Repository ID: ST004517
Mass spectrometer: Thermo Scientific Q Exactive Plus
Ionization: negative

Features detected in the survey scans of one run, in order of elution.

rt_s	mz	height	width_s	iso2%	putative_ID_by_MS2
50	353.0728	5.6e6	2	-	C12H17O12-
50	174.0409	5.1e6	4	-
50	129.0194	4.2e6	3	-
50	319.1148	4.1e6	2	-	C12H19N2O8-
50	177.0406	2.6e6	6	-
50	147.0300	2.4e6	4	-
50	111.0200	2.2e6	2	-
50	155.0099	2.1e6	2	-
50	256.0941	2.0e6	3	-
50	202.0723	1.8e6	4	-
50	85.0294	1.7e6	6	-
50	267.0731	1.6e6	5	-
50	207.0513	1.5e6	8	-
50	242.0785	1.4e6	4	-
50	217.1194	1.4e6	3	-
50	332.1101	1.4e6	2	-
50	376.1000	1.4e6	3	-
50	228.0993	1.3e6	2	-
50	235.0461	1.3e6	3	-
51	173.0093	1.3e7	3	-	C6H5O6-
51	89.0244	1.3e7	2	-
51	103.0037	1.2e7	5	-
51	245.1145	4.3e6	3	-
51	111.0088	4.3e6	3	-
51	205.0355	4.1e6	7	-	C7H9O7-
51	180.0668	3.3e6	2	-
51	257.0782	2.4e6	3	-	C10H13N2O6-
51	231.0988	2.1e6	4	-
51	346.1258	2.0e6	4	-
51	188.0567	1.9e6	3	-
52	247.0396	2.7e6	5	-	C8H11N2O5S-
53	269.0880	1.4e7	4	-	C9H17O9-
53	431.1408	2.3e6	4	-	C15H27O14-
53	445.1565	1.8e6	4	-	C16H29O14-
53	755.2683	1.8e6	4	-
53	159.0664	1.3e6	5	-
54	89.0245	1.5e8	4	1
54	175.0249	2.9e7	5	1
54	201.0383	5.2e6	3	-
54	593.1937	1.9e6	3	-	C21H37O19-
54	157.0123	1.4e6	5	-
54	157.0143	4.9e6	4	-
54	263.0709	1.4e6	7	-
55	229.0331	3.3e6	5	-
55	187.0250	2.8e6	4	-	C7H7O6-
55	130.0874	1.4e6	7	-
56	117.0193	1.7e8	4	1
56	115.0037	4.4e6	5	4
56	783.2643	2.8e6	5	10
56	621.1886	2.5e6	5	7
56	459.1359	2.0e6	5	-	C16H27O15-
56	473.1513	1.4e6	5	-
57	257.0282	9.5e6	5	-	C8H10NaO8-
57	99.0088	3.3e6	6	-	C4H3O3-
59	169.0144	1.7e6	8	-
64	112.9857	1.6e6	5	-
66	89.0245	7.0e6	3	-
74	133.0143	5.9e6	5	1
75	175.0612	4.0e6	4	1
75	711.2199	1.0e7	3	8
75	549.1674	3.4e6	3	6
75	873.3236	2.8e6	3	11
75	665.2139	1.9e6	3	-
76	89.0244	3.3e8	4	1
76	191.0198	2.5e7	3	1
76	151.0261	1.5e7	2	-
76	243.0623	9.7e6	2	-
76	103.0036	7.6e6	3	-
76	174.0408	6.2e6	2	-
76	128.0353	6.0e6	2	-
76	217.0830	5.7e6	2	-
76	333.0940	5.0e6	2	-	C12H17N2O9-
76	135.0313	4.3e6	2	-
76	147.0299	4.1e6	2	-	C5H7O5-
76	593.1936	3.7e6	3	6	C21H37O19-
76	755.2680	2.7e6	3	12
76	202.0722	2.6e6	2	-	C8H12NO5-
76	353.0726	2.5e6	2	-	C12H17O12-
76	256.0940	2.3e6	2	-
76	111.0199	2.2e6	2	-
76	319.1147	2.2e6	3	-	C12H19N2O8-
76	138.0197	1.8e6	2	-
76	343.1260	1.7e6	3	-
76	111.0087	1.6e6	3	-
76	168.0244	1.6e6	2	-
76	290.0883	1.6e6	2	-
76	301.1041	1.5e6	3	-
76	332.1100	1.5e6	3	-
76	160.0615	1.4e6	2	-
76	228.0991	1.4e6	3	-
77	89.0244	2.0e8	2	1
77	173.0092	5.6e6	3	-	C6H5O6-
77	117.0193	5.1e6	5	-
77	129.0194	1.9e6	3	-
77	243.0986	1.7e6	4	-
77	148.0438	1.5e6	3	-
79	188.0566	4.2e6	5	-	N-acetyl-dl-glutamic acid, C7H11NO5 [M-H]-
79	217.1194	1.9e6	5	-	C9H17N2O4-
80	205.0355	4.0e6	5	-	C7H9O7-
80	245.0780	1.9e6	4	-
81	180.0667	2.6e7	4	-
81	203.1039	2.7e6	4	-
81	231.1351	1.9e6	4	-
81	303.0835	1.4e6	4	-	spaglumic acid, C11H16N2O8 [M-H]-
82	117.0193	3.8e7	4	-
82	159.0663	8.2e6	5	1
82	257.0781	5.1e6	5	1	C10H13N2O6-
82	205.0718	1.3e6	4	-	C8H13O6-
83	247.0395	5.0e6	9	4	C8H11N2O5S-
85	115.0037	3.0e6	5	5
85	263.0708	1.4e6	5	5
87	117.0193	2.2e8	4	1
87	175.0247	2.6e7	5	1	Tricarballylic acid, C6H8O6 [M-H]-
87	157.0142	4.6e6	6	1
88	99.0087	4.6e6	6	1
88	400.1109	2.1e6	5	3
88	257.0280	1.9e6	8	2
89	142.0509	1.9e6	5	-	C6H8NO3-
89	117.0235	1.4e6	6	-
90	267.0736	1.9e6	5	2
93	89.0244	4.9e6	4	-
93	231.0987	4.9e6	5	1
94	245.1143	7.0e6	5	1
94	205.0354	2.0e6	6	-	2-methylcitrate, C7H10O7 [M-H]-
97	259.1300	5.1e6	5	1
97	130.0874	4.7e6	6	-
97	161.0456	3.1e6	5	1	C6H9O5-
103	251.0789	1.4e6	7	-
108	89.0245	3.6e6	13	-
111	263.0709	2.4e6	8	4	C9H15N2O5S-
111	163.0613	1.4e6	6	1
114	103.0401	1.5e6	4	-
116	346.1258	2.1e6	8	2
117	169.0143	1.7e6	5	-
119	89.0245	2.9e6	2	-
120	169.0143	2.5e6	4	-
123	89.0245	3.0e6	11	-
136	89.0244	2.8e6	7	-
139	215.1402	2.7e6	8	-
144	89.0245	2.6e6	5	-
147	295.0936	1.7e6	10	2
149	164.0718	7.6e6	6	-
150	89.0245	2.6e6	4	-
158	287.0885	1.5e6	10	2	C11H15N2O7-
158	89.0244	2.8e6	9	-
158	304.0787	1.7e6	9	1
162	164.0717	2.2e7	8	-
165	89.0244	2.3e6	2	-
167	89.0244	2.5e6	4	-
170	89.0245	2.4e6	2	-
176	244.1303	1.8e6	8	1	C10H18N3O4-
178	89.0245	2.4e6	4	-
180	89.0245	2.3e6	3	-
180	201.1246	1.8e6	8	-	C9H17N2O3-
187	89.0244	2.4e6	5	-
191	226.0359	1.3e6	8	1	C9H8NO6-
192	187.1088	3.5e6	8	1
192	89.0244	2.4e6	4	-
192	217.1194	2.0e6	7	1
196	89.0244	2.4e6	4	-
201	89.0244	2.3e6	4	-
201	245.1144	1.5e6	9	1
202	259.1300	1.8e6	8	1	C11H19N2O5-
210	207.0875	1.5e6	8	1
218	201.1247	1.4e6	7	-	C9H17N2O3-
221	187.1089	5.1e6	6	1
222	231.1352	2.4e6	6	1
228	89.0244	2.3e6	14	-
229	305.0668	2.3e6	5	2
232	89.0244	2.3e6	4	-
235	259.1299	9.2e6	5	1
235	153.0194	1.6e6	4	1
236	277.1194	2.7e6	7	1
242	89.0245	2.2e6	25	-
242	245.1144	7.6e6	4	1	C10H17N2O5-
242	227.1040	2.8e6	4	1
244	229.1560	4.0e6	5	1
247	447.1735	1.7e6	5	3
249	117.0558	1.8e6	6	-
252	451.1248	2.7e6	3	4
264	229.1559	1.3e7	5	1
264	245.1145	1.5e6	5	-
267	123.0453	1.5e6	5	-
268	227.1042	1.7e6	7	-	C10H15N2O4-
269	284.1255	1.2e7	4	1
269	369.0288	5.2e6	25	-
269	221.0935	2.2e6	4	-
271	203.0828	1.7e7	4	-
272	297.0618	2.0e6	18	-	C13H13O8-
272	407.1727	1.3e6	3	3	C22H23N4O4-
273	251.1138	5.3e6	4	2
273	89.0245	2.2e6	6	-
274	227.1404	4.5e6	11	1	C11H19N2O3-
283	259.1303	1.7e6	4	-	C11H19N2O5-
284	451.1460	1.9e6	4	4
286	279.0990	1.2e7	4	1
286	261.0884	3.3e6	4	1
286	89.0245	2.1e6	5	-
289	229.1560	6.6e6	4	1
289	577.1356	1.9e6	4	7
